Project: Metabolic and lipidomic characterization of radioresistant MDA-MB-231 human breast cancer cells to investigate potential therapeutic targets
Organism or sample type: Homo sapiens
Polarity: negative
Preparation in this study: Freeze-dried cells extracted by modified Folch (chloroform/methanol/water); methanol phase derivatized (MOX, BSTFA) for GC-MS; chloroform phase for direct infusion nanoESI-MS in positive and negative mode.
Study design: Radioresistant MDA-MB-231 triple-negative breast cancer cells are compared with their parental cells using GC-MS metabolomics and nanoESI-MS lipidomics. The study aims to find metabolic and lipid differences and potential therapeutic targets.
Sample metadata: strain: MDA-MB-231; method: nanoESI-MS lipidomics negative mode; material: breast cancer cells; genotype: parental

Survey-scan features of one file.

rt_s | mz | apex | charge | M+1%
51 | 1064.8 | 3.1e3 | - | -
51 | 589.5 | 3.1e3 | - | -
51 | 619.1 | 3.0e3 | - | -
51 | 640.1 | 2.6e3 | - | -
51 | 509.8 | 2.5e3 | - | -
51 | 616.2 | 4.8e3 | - | -
51 | 597.2 | 3.5e3 | - | -
51 | 549.2 | 3.4e3 | - | -
51 | 776.6 | 3.3e3 | 1 | 63
51 | 1038.5 | 2.5e3 | - | -
51 | 1061.2 | 2.4e3 | 1 | 100
51 | 624.3 | 2.2e3 | - | -
52 | 774.6 | 3.3e3 | - | -
52 | 615.0 | 3.2e3 | - | -
52 | 633.2 | 2.8e3 | - | -
52 | 748.2 | 2.8e3 | - | -
52 | 533.1 | 2.8e3 | - | -
52 | 620.9 | 2.3e3 | - | -
52 | 598.5 | 2.2e3 | - | -
52 | 1067.9 | 2.2e3 | - | -
52 | 790.4 | 4.3e3 | 1 | 46
52 | 600.1 | 3.4e3 | - | -
52 | 581.2 | 3.1e3 | - | -
52 | 595.7 | 3.0e3 | - | -
52 | 621.6 | 2.6e3 | - | -
52 | 861.6 | 4.9e3 | - | -
52 | 592.2 | 4.6e3 | - | -
52 | 508.7 | 4.6e3 | - | -
52 | 833.8 | 3.0e3 | - | -
52 | 606.1 | 2.5e3 | - | -
52 | 633.4 | 2.3e3 | - | -
52 | 484.2 | 2.3e3 | - | -
52 | 718.6 | 4.5e3 | - | -
52 | 590.4 | 2.7e3 | - | -
52 | 721.6 | 2.4e3 | - | -
52 | 1067.7 | 2.3e3 | - | -
52 | 1036.6 | 2.3e3 | - | -
52 | 634.4 | 2.2e3 | - | -
52 | 778.5 | 2.1e3 | - | -
52 | 589.0 | 4.2e3 | - | -
52 | 746.7 | 3.3e3 | - | -
52 | 745.6 | 2.6e3 | - | -
52 | 560.7 | 6.1e3 | - | -
52 | 559.8 | 4.9e3 | - | -
52 | 551.1 | 3.2e3 | - | -
52 | 883.6 | 2.8e3 | - | -
52 | 859.6 | 2.6e3 | - | -
52 | 820.5 | 2.3e3 | - | -
52 | 510.2 | 3.4e3 | - | -
52 | 861.7 | 3.1e3 | - | -
52 | 776.6 | 3.1e3 | - | -
52 | 552.1 | 2.9e3 | - | -
52 | 812.4 | 2.7e3 | - | -
52 | 1015.6 | 2.2e3 | - | -
53 | 511.2 | 5.8e3 | 1 | 46
53 | 609.7 | 5.2e3 | - | -
53 | 595.1 | 5.0e3 | - | -
53 | 888.6 | 4.7e3 | - | -
53 | 580.2 | 3.7e3 | - | -
53 | 568.6 | 3.5e3 | - | -
53 | 833.6 | 3.5e3 | - | -
53 | 834.8 | 3.2e3 | - | -
53 | 762.3 | 3.0e3 | - | -
53 | 750.6 | 2.7e3 | 1 | 76
53 | 1041.5 | 2.6e3 | - | -
53 | 890.6 | 2.3e3 | - | -
53 | 591.5 | 2.2e3 | - | -
53 | 608.2 | 5.7e3 | - | -
53 | 819.5 | 3.6e3 | - | -
53 | 777.6 | 3.1e3 | - | -
53 | 600.0 | 3.0e3 | - | -
53 | 569.2 | 2.7e3 | - | -
53 | 722.7 | 2.6e3 | 1 | 65
53 | 622.1 | 2.4e3 | - | -
53 | 1037.1 | 2.4e3 | 1 | 94
53 | 790.4 | 4.5e3 | - | -
53 | 836.7 | 3.9e3 | 1 | 71
53 | 831.3 | 2.9e3 | - | -
53 | 552.2 | 3.8e3 | - | -
53 | 550.2 | 3.7e3 | - | -
53 | 591.1 | 3.7e3 | - | -
53 | 749.7 | 2.7e3 | - | -
53 | 719.5 | 2.7e3 | - | -
53 | 508.0 | 2.3e3 | - | -
53 | 886.6 | 5.4e3 | - | -
53 | 583.4 | 4.7e3 | - | -
53 | 596.5 | 4.1e3 | - | -
53 | 615.6 | 3.8e3 | - | -
53 | 913.7 | 2.9e3 | - | -
53 | 776.8 | 2.6e3 | - | -
53 | 783.5 | 2.4e3 | - | -
53 | 599.7 | 2.3e3 | - | -
53 | 611.1 | 5.8e3 | - | -
53 | 588.1 | 4.6e3 | - | -
53 | 567.3 | 4.0e3 | - | -
53 | 578.3 | 4.0e3 | - | -
53 | 556.4 | 3.5e3 | - | -
53 | 606.6 | 2.9e3 | - | -
53 | 533.1 | 2.9e3 | - | -
53 | 1067.1 | 2.7e3 | - | -
53 | 551.0 | 2.4e3 | - | -
53 | 883.6 | 2.4e3 | - | -
53 | 785.0 | 4.6e3 | - | -
53 | 613.1 | 4.2e3 | - | -
53 | 864.6 | 3.6e3 | - | -
53 | 1067.2 | 3.1e3 | 1 | 78
53 | 626.2 | 2.9e3 | - | -
53 | 1067.5 | 2.7e3 | 1 | 90
53 | 777.6 | 2.3e3 | - | -
53 | 1087.6 | 2.3e3 | - | -
53 | 582.0 | 5.0e3 | - | -
53 | 748.8 | 3.7e3 | - | -
53 | 589.7 | 3.0e3 | - | -
53 | 844.5 | 2.9e3 | - | -
53 | 593.4 | 2.9e3 | - | -
53 | 1060.4 | 2.3e3 | - | -
54 | 561.6 | 6.1e3 | - | -
54 | 539.1 | 6.1e3 | - | -
54 | 618.3 | 3.1e3 | - | -
54 | 750.6 | 2.7e3 | - | -
54 | 773.6 | 2.4e3 | - | -
54 | 1014.5 | 2.2e3 | - | -
54 | 639.3 | 2.1e3 | - | -
54 | 538.0 | 5.2e3 | - | -
54 | 1040.6 | 3.3e3 | 1 | 79
54 | 560.5 | 6.2e3 | - | -
54 | 559.9 | 4.9e3 | - | -
54 | 614.0 | 3.0e3 | - | -
54 | 774.7 | 2.6e3 | - | -
54 | 593.5 | 5.0e3 | - | -
54 | 758.0 | 4.6e3 | - | -
54 | 805.5 | 4.2e3 | - | -
54 | 719.6 | 3.6e3 | 1 | 42
54 | 883.6 | 3.4e3 | - | -
54 | 862.7 | 3.0e3 | - | -
54 | 819.6 | 2.9e3 | - | -
54 | 716.5 | 2.3e3 | - | -
54 | 761.3 | 5.5e3 | - | -
54 | 594.9 | 4.5e3 | - | -
54 | 889.5 | 3.8e3 | - | -
54 | 590.1 | 3.7e3 | - | -
54 | 576.0 | 3.5e3 | - | -
54 | 512.2 | 2.9e3 | - | -
54 | 1038.3 | 2.3e3 | - | -
54 | 834.5 | 3.7e3 | - | -
54 | 540.1 | 3.6e3 | - | -
54 | 857.6 | 3.1e3 | - | -
54 | 630.4 | 2.9e3 | - | -
54 | 1012.5 | 2.9e3 | - | -
54 | 1064.8 | 2.7e3 | - | -
54 | 832.9 | 2.3e3 | - | -
54 | 1040.4 | 3.2e3 | - | -
54 | 512.0 | 2.7e3 | - | -
54 | 792.4 | 2.5e3 | - | -
54 | 648.1 | 2.1e3 | - | -
54 | 861.3 | 2.1e3 | - | -
54 | 578.1 | 4.6e3 | - | -
54 | 864.5 | 3.8e3 | - | -
54 | 598.1 | 2.7e3 | - | -
54 | 1087.1 | 2.3e3 | - | -
55 | 606.9 | 4.9e3 | - | -
55 | 809.1 | 4.0e3 | - | -
55 | 804.7 | 2.1e3 | - | -
55 | 818.4 | 4.3e3 | - | -
55 | 784.1 | 3.7e3 | - | -
55 | 606.4 | 3.6e3 | - | -
55 | 863.3 | 3.2e3 | - | -
55 | 1040.2 | 3.2e3 | - | -
55 | 831.5 | 3.0e3 | - | -
55 | 620.1 | 2.5e3 | - | -
55 | 576.2 | 4.2e3 | - | -
55 | 578.3 | 4.0e3 | - | -
55 | 550.2 | 3.4e3 | - | -
55 | 577.1 | 3.0e3 | - | -
55 | 1084.7 | 2.2e3 | 1 | 93
55 | 508.2 | 2.2e3 | - | -
55 | 580.5 | 3.5e3 | - | -
55 | 632.0 | 3.0e3 | - | -
55 | 749.5 | 2.8e3 | 1 | 67
55 | 766.6 | 2.7e3 | - | -
55 | 538.2 | 6.0e3 | - | -
55 | 759.6 | 3.9e3 | - | -
55 | 617.0 | 3.6e3 | - | -
55 | 607.7 | 3.0e3 | - | -
55 | 802.5 | 2.1e3 | - | -
55 | 790.5 | 4.3e3 | - | -
55 | 833.5 | 3.3e3 | - | -
55 | 640.0 | 3.0e3 | - | -
55 | 507.2 | 2.5e3 | - | -
55 | 591.7 | 2.4e3 | - | -
55 | 619.1 | 2.2e3 | - | -
55 | 583.7 | 5.8e3 | - | -
55 | 808.6 | 5.4e3 | - | -
55 | 560.6 | 4.9e3 | - | -
55 | 613.0 | 4.3e3 | - | -
55 | 613.4 | 4.2e3 | - | -
55 | 1014.6 | 3.1e3 | - | -
55 | 861.8 | 2.9e3 | 1 | 59
55 | 776.5 | 2.9e3 | - | -
55 | 747.7 | 6.2e3 | - | -
55 | 587.9 | 5.7e3 | - | -
55 | 1040.1 | 2.7e3 | - | -
55 | 639.9 | 2.4e3 | - | -
55 | 1012.5 | 2.3e3 | - | -
55 | 599.3 | 2.2e3 | - | -
56 | 577.8 | 5.4e3 | - | -
56 | 591.2 | 3.4e3 | - | -
56 | 884.6 | 2.2e3 | - | -
56 | 642.1 | 2.1e3 | - | -
56 | 806.5 | 3.8e3 | - | -
56 | 632.7 | 2.9e3 | - | -
56 | 508.0 | 2.2e3 | - | -
56 | 805.6 | 3.2e3 | - | -
56 | 1066.2 | 3.0e3 | - | -
56 | 744.6 | 2.9e3 | - | -
56 | 1064.7 | 2.5e3 | - | -
56 | 751.5 | 2.3e3 | - | -
56 | 535.8 | 6.1e3 | - | -
56 | 790.3 | 3.9e3 | - | -
56 | 590.1 | 3.9e3 | - | -
56 | 560.1 | 3.8e3 | - | -
56 | 593.1 | 3.7e3 | - | -
56 | 550.2 | 3.6e3 | - | -
56 | 581.9 | 3.0e3 | - | -
56 | 1029.7 | 2.2e3 | - | -
56 | 539.1 | 6.2e3 | - | -
56 | 608.4 | 6.1e3 | - | -
56 | 511.4 | 4.7e3 | - | -
56 | 607.4 | 4.1e3 | - | -
56 | 774.6 | 3.4e3 | - | -
56 | 634.9 | 2.8e3 | - | -
56 | 649.2 | 2.6e3 | - | -
56 | 576.4 | 2.5e3 | - | -
56 | 792.8 | 2.2e3 | 1 | 68
56 | 1037.5 | 2.2e3 | - | -
56 | 759.6 | 5.2e3 | - | -
56 | 806.7 | 3.6e3 | - | -
56 | 722.6 | 2.7e3 | - | -
56 | 745.6 | 2.6e3 | - | -
56 | 790.8 | 2.5e3 | - | -
56 | 1087.4 | 2.5e3 | - | -
56 | 639.2 | 2.2e3 | - | -
56 | 558.5 | 5.6e3 | - | -
56 | 568.1 | 5.2e3 | - | -
56 | 889.6 | 3.0e3 | 1 | 61
56 | 551.7 | 2.1e3 | - | -
57 | 538.5 | 5.4e3 | 1 | 55
57 | 508.8 | 4.5e3 | - | -
57 | 861.5 | 3.6e3 | - | -
57 | 836.7 | 3.5e3 | - | -
57 | 775.6 | 3.4e3 | - | -
57 | 552.2 | 3.2e3 | - | -
57 | 807.7 | 5.7e3 | - | -
57 | 804.5 | 2.8e3 | - | -
57 | 588.0 | 5.4e3 | - | -
57 | 608.3 | 5.2e3 | - | -
57 | 888.6 | 3.6e3 | - | -
57 | 567.6 | 3.2e3 | - | -
57 | 1038.6 | 2.8e3 | - | -
57 | 791.4 | 2.7e3 | - | -
57 | 622.1 | 2.2e3 | - | -
57 | 582.1 | 5.1e3 | - | -
57 | 592.1 | 4.2e3 | - | -
57 | 538.7 | 4.0e3 | - | -
57 | 775.6 | 3.2e3 | - | -
57 | 507.1 | 2.5e3 | - | -
57 | 549.3 | 2.4e3 | - | -
57 | 1039.3 | 2.3e3 | - | -
57 | 635.2 | 2.2e3 | - | -
57 | 637.0 | 2.1e3 | - | -
57 | 567.1 | 5.9e3 | - | -
57 | 587.7 | 4.7e3 | - | -
57 | 595.8 | 3.7e3 | - | -
57 | 1014.4 | 2.3e3 | - | -
57 | 578.1 | 4.7e3 | - | -
57 | 818.5 | 3.8e3 | - | -
57 | 819.5 | 3.3e3 | 1 | 72
57 | 792.5 | 2.7e3 | - | -
57 | 836.6 | 4.9e3 | - | -
57 | 576.1 | 3.5e3 | - | -
57 | 862.7 | 2.7e3 | - | -
57 | 633.1 | 2.6e3 | - | -
57 | 1087.8 | 2.5e3 | 1 | 79
57 | 873.6 | 2.2e3 | - | -
57 | 649.2 | 2.1e3 | - | -
57 | 596.6 | 4.4e3 | - | -
57 | 614.1 | 4.0e3 | - | -
57 | 810.0 | 3.5e3 | - | -
57 | 551.2 | 3.3e3 | - | -
57 | 613.2 | 3.2e3 | - | -
57 | 1064.5 | 2.6e3 | - | -
57 | 1060.5 | 2.6e3 | - | -
58 | 537.9 | 5.8e3 | - | -
58 | 834.3 | 3.3e3 | - | -
58 | 838.5 | 2.7e3 | 1 | 49
58 | 616.2 | 4.8e3 | - | -
58 | 774.5 | 3.2e3 | - | -
58 | 552.1 | 2.8e3 | - | -
58 | 1064.0 | 2.4e3 | - | -
58 | 606.0 | 2.3e3 | - | -
58 | 1062.8 | 2.3e3 | - | -
58 | 1062.3 | 2.2e3 | - | -
58 | 884.6 | 2.2e3 | - | -
58 | 596.2 | 5.4e3 | - | -
58 | 833.0 | 2.3e3 | - | -
58 | 583.9 | 6.1e3 | - | -
58 | 511.1 | 5.5e3 | - | -
58 | 607.3 | 3.5e3 | - | -
58 | 806.7 | 3.4e3 | - | -
58 | 588.7 | 3.3e3 | - | -
58 | 579.9 | 2.5e3 | - | -
58 | 599.2 | 2.2e3 | - | -
58 | 758.0 | 4.5e3 | - | -
58 | 837.5 | 3.2e3 | 1 | 68
58 | 590.8 | 3.0e3 | - | -
58 | 532.8 | 2.6e3 | - | -
58 | 818.5 | 4.2e3 | - | -
58 | 589.1 | 4.1e3 | - | -
58 | 569.2 | 3.2e3 | - | -
58 | 575.6 | 3.1e3 | - | -
58 | 648.1 | 2.3e3 | - | -
58 | 766.5 | 2.2e3 | - | -
58 | 719.5 | 2.7e3 | - | -
58 | 1038.6 | 2.5e3 | - | -
58 | 1060.0 | 2.4e3 | - | -
58 | 605.0 | 2.2e3 | - | -
58 | 484.0 | 2.2e3 | - | -
58 | 836.5 | 4.6e3 | - | -
58 | 551.1 | 3.8e3 | - | -
58 | 632.8 | 3.1e3 | - | -
58 | 721.6 | 2.4e3 | - | -
59 | 588.0 | 5.3e3 | - | -
59 | 808.5 | 4.4e3 | 1 | 72
59 | 606.9 | 4.4e3 | - | -
59 | 808.8 | 4.1e3 | - | -
59 | 614.0 | 3.4e3 | - | -
59 | 805.4 | 3.2e3 | - | -
59 | 750.6 | 3.2e3 | - | -
59 | 835.5 | 5.1e3 | - | -
59 | 789.4 | 4.9e3 | - | -
59 | 580.8 | 3.4e3 | - | -
59 | 749.6 | 3.1e3 | - | -
59 | 617.9 | 3.0e3 | - | -
59 | 1040.5 | 2.1e3 | - | -
59 | 592.2 | 4.9e3 | - | -
59 | 511.3 | 4.4e3 | - | -
59 | 623.2 | 3.2e3 | - | -
59 | 812.5 | 2.3e3 | - | -
59 | 805.0 | 2.3e3 | - | -
59 | 816.5 | 2.3e3 | - | -
59 | 635.0 | 2.2e3 | - | -
59 | 508.8 | 5.5e3 | - | -
59 | 533.2 | 3.8e3 | - | -
59 | 616.6 | 3.6e3 | - | -
59 | 576.4 | 2.9e3 | - | -
59 | 775.4 | 2.8e3 | - | -
59 | 722.6 | 2.8e3 | - | -
59 | 535.7 | 5.5e3 | - | -
59 | 560.2 | 4.9e3 | - | -
59 | 580.2 | 3.7e3 | - | -
59 | 591.8 | 3.5e3 | - | -
59 | 1066.8 | 3.2e3 | - | -
59 | 632.1 | 2.9e3 | - | -
59 | 533.5 | 2.7e3 | - | -
59 | 791.4 | 2.6e3 | - | -
59 | 1063.4 | 2.5e3 | - | -
59 | 1031.9 | 2.3e3 | - | -
59 | 550.1 | 3.7e3 | - | -
59 | 593.4 | 3.3e3 | - | -
59 | 631.8 | 2.9e3 | - | -
59 | 512.2 | 2.7e3 | - | -
59 | 811.2 | 2.6e3 | - | -
59 | 844.5 | 2.5e3 | - | -
59 | 1088.3 | 2.5e3 | - | -
59 | 1086.5 | 2.4e3 | - | -
59 | 774.0 | 2.3e3 | - | -
59 | 616.1 | 5.6e3 | - | -
59 | 749.7 | 3.4e3 | - | -
59 | 775.8 | 3.0e3 | - | -
59 | 630.0 | 2.9e3 | - | -
59 | 615.2 | 2.8e3 | - | -
59 | 626.1 | 2.6e3 | - | -
59 | 804.6 | 2.5e3 | - | -
59 | 744.8 | 2.1e3 | - | -
59 | 567.0 | 4.6e3 | - | -
59 | 836.4 | 3.7e3 | - | -
59 | 508.4 | 2.6e3 | - | -
59 | 600.1 | 2.5e3 | - | -
59 | 1012.5 | 2.5e3 | - | -
59 | 864.9 | 2.3e3 | - | -
60 | 861.8 | 3.5e3 | - | -
60 | 569.4 | 2.8e3 | - | -
60 | 610.2 | 5.6e3 | - | -
60 | 718.6 | 4.4e3 | - | -
60 | 758.3 | 4.1e3 | - | -
60 | 607.7 | 3.6e3 | - | -
60 | 507.2 | 3.0e3 | - | -
60 | 832.3 | 2.8e3 | - | -
60 | 618.0 | 2.8e3 | - | -
60 | 762.6 | 2.7e3 | - | -
